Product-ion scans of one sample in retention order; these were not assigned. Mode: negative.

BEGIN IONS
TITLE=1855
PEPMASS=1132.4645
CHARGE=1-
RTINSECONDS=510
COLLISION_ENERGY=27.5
91.975 999
118.046 195
146.940 316
190.930 254
305.000 217
349.404 202
474.969 245
END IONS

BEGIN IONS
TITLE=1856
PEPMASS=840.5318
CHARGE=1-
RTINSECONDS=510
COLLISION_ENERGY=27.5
91.972 632
91.978 576
95.908 317
131.134 308
255.233 999
283.243 616
302.894 310
327.233 711
399.137 356
690.708 335
739.393 328
827.578 423
END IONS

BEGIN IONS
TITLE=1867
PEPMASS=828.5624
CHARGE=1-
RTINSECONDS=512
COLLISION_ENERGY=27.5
78.960 98
91.974 161
91.979 80
152.997 262
223.002 176
241.013 788
241.218 999
288.293 883
297.039 102
377.210 432
539.264 331
557.276 66
586.338 65
828.563 759
END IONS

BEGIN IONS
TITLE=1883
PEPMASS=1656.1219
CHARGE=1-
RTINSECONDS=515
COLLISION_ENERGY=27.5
183.298 113
191.185 123
193.491 117
230.640 148
255.233 648
283.245 326
327.233 999
328.238 233
409.244 169
480.311 224
508.775 157
575.799 200
790.535 359
845.974 205
END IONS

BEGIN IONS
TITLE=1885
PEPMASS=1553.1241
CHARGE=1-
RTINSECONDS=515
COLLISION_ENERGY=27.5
168.044 107
178.130 28
196.002 26
225.561 24
250.641 33
259.960 28
283.245 37
327.235 38
370.251 32
511.661 35
687.546 999
943.550 40
1012.474 38
END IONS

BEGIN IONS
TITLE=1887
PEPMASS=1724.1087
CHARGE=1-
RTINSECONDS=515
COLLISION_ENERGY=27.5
132.369 610
142.175 477
152.774 541
225.073 645
323.962 761
392.725 785
450.686 933
572.000 928
941.135 912
1122.626 999
1395.017 937
END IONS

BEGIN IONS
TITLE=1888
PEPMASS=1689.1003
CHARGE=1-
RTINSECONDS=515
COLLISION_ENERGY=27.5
120.525 300
126.832 308
129.181 305
148.975 369
162.280 385
189.536 439
268.401 501
305.743 456
342.542 461
450.560 653
687.547 999
783.961 649
1301.905 666
END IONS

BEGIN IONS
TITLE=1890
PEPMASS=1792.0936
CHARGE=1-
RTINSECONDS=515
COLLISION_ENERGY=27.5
129.865 438
173.231 450
192.480 494
222.969 508
242.603 554
498.285 863
923.400 825
1731.922 999
END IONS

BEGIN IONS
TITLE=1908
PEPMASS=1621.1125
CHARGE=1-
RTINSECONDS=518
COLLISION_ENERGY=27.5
112.987 999
126.451 325
162.088 391
186.182 405
254.094 476
266.011 429
285.225 491
503.887 596
539.976 517
END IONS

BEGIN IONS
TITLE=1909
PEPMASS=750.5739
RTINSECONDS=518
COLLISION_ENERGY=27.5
91.974 46
168.044 92
199.171 22
227.202 886
255.206 34
255.233 999
452.277 35
480.308 33
689.552 22
690.537 117
END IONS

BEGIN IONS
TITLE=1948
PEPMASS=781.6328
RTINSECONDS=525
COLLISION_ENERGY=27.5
78.960 139
91.972 128
91.979 107
168.044 415
205.759 40
721.612 999
779.685 37
END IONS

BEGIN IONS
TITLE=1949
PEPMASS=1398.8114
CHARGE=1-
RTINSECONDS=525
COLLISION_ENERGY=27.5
306.084 999
484.385 466
562.305 469
1252.904 524
1326.444 471
1398.804 919
END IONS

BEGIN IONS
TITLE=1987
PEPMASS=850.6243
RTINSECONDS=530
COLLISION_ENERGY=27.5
91.976 183
112.987 400
168.044 157
221.755 40
224.070 62
229.196 109
255.233 972
283.243 498
313.152 44
327.233 999
437.221 41
480.311 143
722.637 45
790.537 51
END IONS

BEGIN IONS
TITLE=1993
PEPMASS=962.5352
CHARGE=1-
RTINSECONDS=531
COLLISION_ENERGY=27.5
91.973 79
91.979 54
112.987 999
270.702 27
284.060 26
303.236 36
321.125 27
END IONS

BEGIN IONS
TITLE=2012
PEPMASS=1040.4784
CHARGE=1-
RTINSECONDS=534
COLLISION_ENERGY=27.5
91.973 999
91.979 627
102.950 231
190.929 313
END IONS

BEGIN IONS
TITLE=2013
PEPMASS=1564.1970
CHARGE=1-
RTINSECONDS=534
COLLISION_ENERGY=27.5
116.315 57
122.471 62
131.493 60
139.023 62
143.192 78
162.905 66
275.522 85
290.132 94
634.399 117
722.622 999
842.640 119
1379.001 135
END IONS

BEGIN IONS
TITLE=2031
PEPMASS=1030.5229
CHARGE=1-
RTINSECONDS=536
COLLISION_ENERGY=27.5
91.974 666
111.039 144
112.987 999
653.350 164
END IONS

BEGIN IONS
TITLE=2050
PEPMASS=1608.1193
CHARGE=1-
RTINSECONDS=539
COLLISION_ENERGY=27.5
224.071 25
255.233 353
259.244 64
303.233 999
480.311 99
766.542 292
1599.031 22
END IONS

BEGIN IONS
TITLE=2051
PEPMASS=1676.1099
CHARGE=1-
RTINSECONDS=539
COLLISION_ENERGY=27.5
126.605 262
128.967 311
134.071 269
178.468 330
227.418 380
233.167 349
235.413 424
275.195 423
303.234 999
355.794 443
458.509 536
639.886 620
1436.584 609
END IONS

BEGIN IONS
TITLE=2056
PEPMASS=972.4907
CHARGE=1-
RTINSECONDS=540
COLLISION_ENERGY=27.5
91.974 999
102.950 387
109.873 187
146.940 882
236.782 240
253.201 220
255.070 200
318.954 204
358.195 187
551.311 204
569.283 253
581.749 253
END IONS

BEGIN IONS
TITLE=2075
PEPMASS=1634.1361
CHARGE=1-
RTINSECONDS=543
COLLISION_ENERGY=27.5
255.233 205
259.242 54
281.248 210
282.253 55
303.233 999
304.238 262
420.398 50
480.308 75
506.330 63
766.539 117
792.559 103
793.559 53
925.157 61
945.195 52
END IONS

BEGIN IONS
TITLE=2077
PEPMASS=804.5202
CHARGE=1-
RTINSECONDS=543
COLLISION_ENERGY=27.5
91.974 176
168.044 95
229.196 102
253.218 148
255.235 255
256.237 257
279.233 518
280.237 595
281.246 351
282.252 185
283.242 524
327.233 999
494.289 169
804.518 103
END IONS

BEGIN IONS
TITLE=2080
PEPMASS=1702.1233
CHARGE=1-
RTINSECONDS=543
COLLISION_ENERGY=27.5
160.706 603
214.557 518
303.234 999
464.597 600
1515.801 764
END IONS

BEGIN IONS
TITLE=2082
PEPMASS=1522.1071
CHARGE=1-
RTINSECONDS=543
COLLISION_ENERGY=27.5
241.218 348
247.083 114
288.293 999
352.926 126
740.547 416
1229.408 146
END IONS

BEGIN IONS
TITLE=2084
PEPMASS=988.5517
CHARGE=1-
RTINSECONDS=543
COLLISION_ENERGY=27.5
91.973 443
91.979 151
112.987 999
339.280 74
396.023 62
582.632 80
751.053 79
891.796 73
980.112 75
END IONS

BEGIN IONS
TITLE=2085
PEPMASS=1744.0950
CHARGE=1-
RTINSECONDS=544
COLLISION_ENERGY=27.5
138.821 392
142.896 427
147.872 442
217.695 569
225.976 567
239.418 580
392.946 661
487.442 691
1388.365 999
1395.320 867
END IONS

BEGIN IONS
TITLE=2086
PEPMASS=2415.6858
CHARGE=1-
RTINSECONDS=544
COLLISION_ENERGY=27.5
235.101 201
241.129 212
281.248 217
289.339 239
303.234 999
482.753 274
488.422 271
514.372 251
616.176 273
766.548 339
1626.030 335
1654.444 304
1672.990 325
2325.228 387
END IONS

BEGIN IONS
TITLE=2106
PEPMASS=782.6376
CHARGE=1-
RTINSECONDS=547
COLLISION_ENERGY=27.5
69.960 82
78.959 93
91.975 457
168.044 539
262.737 101
348.813 114
354.894 108
480.512 106
722.619 999
END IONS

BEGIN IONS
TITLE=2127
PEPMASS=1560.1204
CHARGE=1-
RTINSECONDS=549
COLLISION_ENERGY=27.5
255.233 339
279.233 999
480.310 65
742.540 348
END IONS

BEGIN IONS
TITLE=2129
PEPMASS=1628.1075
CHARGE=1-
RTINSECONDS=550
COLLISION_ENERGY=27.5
112.987 999
181.607 66
182.971 79
255.234 179
279.233 466
280.237 106
305.181 65
389.817 78
419.633 71
742.545 158
864.208 99
1215.282 99
1249.136 96
END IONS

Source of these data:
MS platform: Thermo Q Exactive Orbitrap
Study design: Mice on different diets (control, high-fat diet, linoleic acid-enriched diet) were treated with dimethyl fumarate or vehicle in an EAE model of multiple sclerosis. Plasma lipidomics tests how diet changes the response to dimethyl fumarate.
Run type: pooled QC
Sample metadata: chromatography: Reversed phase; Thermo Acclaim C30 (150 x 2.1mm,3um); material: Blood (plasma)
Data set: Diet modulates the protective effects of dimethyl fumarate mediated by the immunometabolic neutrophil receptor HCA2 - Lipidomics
